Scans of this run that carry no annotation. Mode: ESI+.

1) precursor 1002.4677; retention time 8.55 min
184.0738:999 86.0972:269 1002.4796:239 125.0004:143 91.9334:72 185.0779:62 91.9272:28 960.5184:15 832.5052:12 104.1079:12 245.1569:11 87.1005:11 153.9524:10 79.9654:10

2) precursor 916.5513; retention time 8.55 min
184.0739:999 86.0973:167 125.0002:120 916.5406:44 91.9299:42 185.0772:39 880.5651:16 104.1075:13 71.0737:13 87.1003:12 903.2035:12 895.4078:11 895.1984:10

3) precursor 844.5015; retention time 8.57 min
184.0739:999 86.0972:225 844.5028:159 125.0004:124 60.0816:44 104.1078:34 91.9315:16 98.9851:13 71.0737:12 185.0775:12 691.0030:10

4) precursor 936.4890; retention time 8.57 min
184.0737:999 86.0972:206 936.4895:170 125.0002:111 91.9282:89 185.0778:51 104.1077:25 841.4585:16 146.9817:16 71.0738:15 577.1766:14 229.9823:13 183.0047:13 205.0436:12 199.9521:12 68.0882:10

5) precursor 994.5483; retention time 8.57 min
184.0738:999 86.0972:225 124.9999:115 91.9325:97 185.0776:59 958.5629:44 104.1073:18 184.0492:14 959.5770:14 71.0738:12 102.8521:11 102.0297:10

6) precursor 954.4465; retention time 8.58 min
184.0738:999 86.0972:317 954.4592:195 125.0002:155 185.0775:84 91.9339:63 91.9277:40 918.4965:17 87.1008:15 913.3466:15 104.1079:15 198.0902:13 98.9848:13 510.2905:12 493.3518:12 210.0185:11 284.7628:11 71.0738:11

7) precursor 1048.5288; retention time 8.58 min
184.0738:999 86.0972:260 1048.5272:182 125.0004:137 185.0768:78 91.9339:56 91.9273:38 98.9849:21 198.0893:11 87.1004:11 633.3196:11

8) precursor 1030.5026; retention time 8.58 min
184.0737:999 86.0972:246 1030.5050:209 125.0006:136 198.0899:38 139.0158:34 185.0778:26 98.9849:22 147.8877:18

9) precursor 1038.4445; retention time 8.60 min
184.0738:999 1038.4543:258 86.0972:250 125.0005:157 91.9285:115 185.0773:58 91.9349:45 98.9848:29 104.1078:21 915.1686:17 257.9185:17 330.2791:16 565.3152:15 462.3941:13 396.8549:13 129.9446:13

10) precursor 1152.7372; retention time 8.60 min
259.1694:999 219.1018:671 163.0392:518 203.1069:286 1152.7349:168 219.1749:166 184.0734:145 91.9294:137 260.1729:120 86.0973:34 259.1970:33 217.1596:31 220.1056:28 188.0842:28 967.5081:23 934.9921:21 498.7258:20 525.1669:19 571.8379:19 968.5151:18 743.2584:18 293.8805:17 168.0823:16

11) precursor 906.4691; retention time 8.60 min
184.0739:999 86.0973:199 125.0003:124 91.9303:73 185.0770:43 71.0739:15 104.1077:11

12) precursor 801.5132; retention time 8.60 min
184.0738:999 91.9291:198 86.0972:128 125.0005:102 59.0612:45 185.0774:31 322.9000:24 280.9266:24 87.1004:24 346.3570:23

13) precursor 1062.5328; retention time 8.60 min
184.0739:999 86.0973:227 1062.5375:196 125.0002:133 185.0770:65 98.9848:26 816.8350:22 91.9301:22 683.4954:15 451.0723:15 357.2987:13 193.7663:13 311.9174:12 196.0735:12

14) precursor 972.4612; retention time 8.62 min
184.0738:999 86.0972:247 125.0002:150 972.4631:96 185.0774:75 91.9290:51 71.0738:29 98.9848:27 91.9353:13 104.1075:13 198.0895:11 935.4925:10 87.1006:10

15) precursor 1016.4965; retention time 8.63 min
184.0738:999 1016.4941:281 86.0972:278 125.0001:147 259.1691:88 198.0891:72 185.0770:57 71.0738:40 139.0161:28 91.9305:27 98.9849:14 260.1735:13 104.1078:12

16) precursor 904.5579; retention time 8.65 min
184.0738:999 86.0972:181 125.0004:109 904.5495:74 91.9292:41 185.0774:35 71.0738:12

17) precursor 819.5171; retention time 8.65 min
184.0737:999 86.0972:189 801.5052:114 91.9314:105 125.0003:75 802.5049:42 104.1078:22 60.0817:21 71.0738:18 59.0613:18 528.4641:15 809.0075:14 244.2485:12 627.6541:11 423.2996:11 91.9695:10

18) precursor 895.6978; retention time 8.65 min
425.3397:999 184.0739:418 493.3516:295 426.3445:186 91.9292:129 86.0973:100 124.9998:52 327.2501:31 425.2812:29 91.9354:24 494.3534:23 349.2358:20 185.0777:19 840.9789:16 412.3062:16 424.8904:15 584.4214:14 293.2278:14 396.3324:14 65.0583:11

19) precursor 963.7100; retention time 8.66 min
493.3511:999 184.0738:496 494.3547:185 327.2535:181 127.1122:126 86.0972:126 349.2352:125 125.0002:62 109.1018:29 67.0550:20 926.5462:19 185.0769:12 328.2564:11 928.5432:10

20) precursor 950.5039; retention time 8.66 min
184.0737:999 86.0971:270 950.5056:185 125.0001:136 198.0895:70 185.0775:63 914.5313:47 91.9304:30 104.1077:26 71.0738:24 913.5322:12 87.1007:12 808.5543:11 139.0157:10

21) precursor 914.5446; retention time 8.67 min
184.0738:999 86.0973:224 125.0001:145 878.5638:59 185.0777:48 846.5406:45 91.9300:43 847.5413:34 879.5663:19 914.5348:18 769.0210:12 71.0739:11 184.1088:11 98.9846:10

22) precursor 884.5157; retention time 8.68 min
184.0738:999 86.0972:201 125.0003:111 884.5109:104 185.0773:85 413.2680:54 493.3517:41 186.0786:23 414.2704:20 494.3555:19 87.1004:12 104.1073:11

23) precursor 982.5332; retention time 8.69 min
184.0738:999 86.0972:245 125.0002:136 982.5339:110 185.0777:68 198.0894:31 946.5547:31 71.0736:24 104.1076:21 91.9337:20 98.9849:18 944.5521:11 914.5344:11

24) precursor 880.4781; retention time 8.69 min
184.0738:999 86.0972:202 125.0003:107 880.4775:97 185.0769:32 91.9286:26

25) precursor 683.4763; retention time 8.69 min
59.0613:999 429.0893:145 91.0581:116 359.0293:114 73.0476:106 355.0698:92 167.0558:66 225.0444:56 285.0092:56 299.0623:49 91.9297:38 239.0962:37 149.0445:29 221.0854:19 88.1128:14 418.9991:13 341.0172:10

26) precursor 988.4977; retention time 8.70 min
184.0738:999 86.0972:218 988.4951:155 125.0002:130 185.0776:66 98.9846:15 71.0739:11 104.1075:11

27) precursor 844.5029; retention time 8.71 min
184.0738:999 86.0972:227 844.5035:192 125.0002:108 60.0817:43 185.0773:41 91.9289:35 71.0737:16 104.1077:14 486.2558:11 473.5077:10 91.9341:10

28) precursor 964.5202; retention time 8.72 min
184.0738:999 86.0971:227 964.5308:162 125.0001:122 185.0768:54 91.9285:34 91.9343:24 71.0736:14 929.5380:14 808.5578:12 340.3927:10 504.7605:10

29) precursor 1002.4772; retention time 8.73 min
184.0738:999 86.0971:265 1002.4805:211 125.0002:165 185.0773:56 71.0736:21 98.9847:20 104.1072:18 91.9324:17 802.1079:15 537.3503:13 289.0758:12 460.7653:12

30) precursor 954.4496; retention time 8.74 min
184.0738:999 86.0972:253 954.4547:197 125.0003:147 185.0773:54 104.1077:26 91.9303:26 918.4734:26 198.0901:25 98.9849:21 87.1003:14 71.0737:12

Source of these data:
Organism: Homo sapiens
Mass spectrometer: Q-Exactive
Study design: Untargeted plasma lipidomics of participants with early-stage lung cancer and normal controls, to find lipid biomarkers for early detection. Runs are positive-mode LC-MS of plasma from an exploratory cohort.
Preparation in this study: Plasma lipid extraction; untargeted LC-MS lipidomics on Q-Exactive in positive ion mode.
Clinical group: early-stage lung cancer
Material: plasma
Method: positive mode LC-MS, Q-Exactive
Dataset: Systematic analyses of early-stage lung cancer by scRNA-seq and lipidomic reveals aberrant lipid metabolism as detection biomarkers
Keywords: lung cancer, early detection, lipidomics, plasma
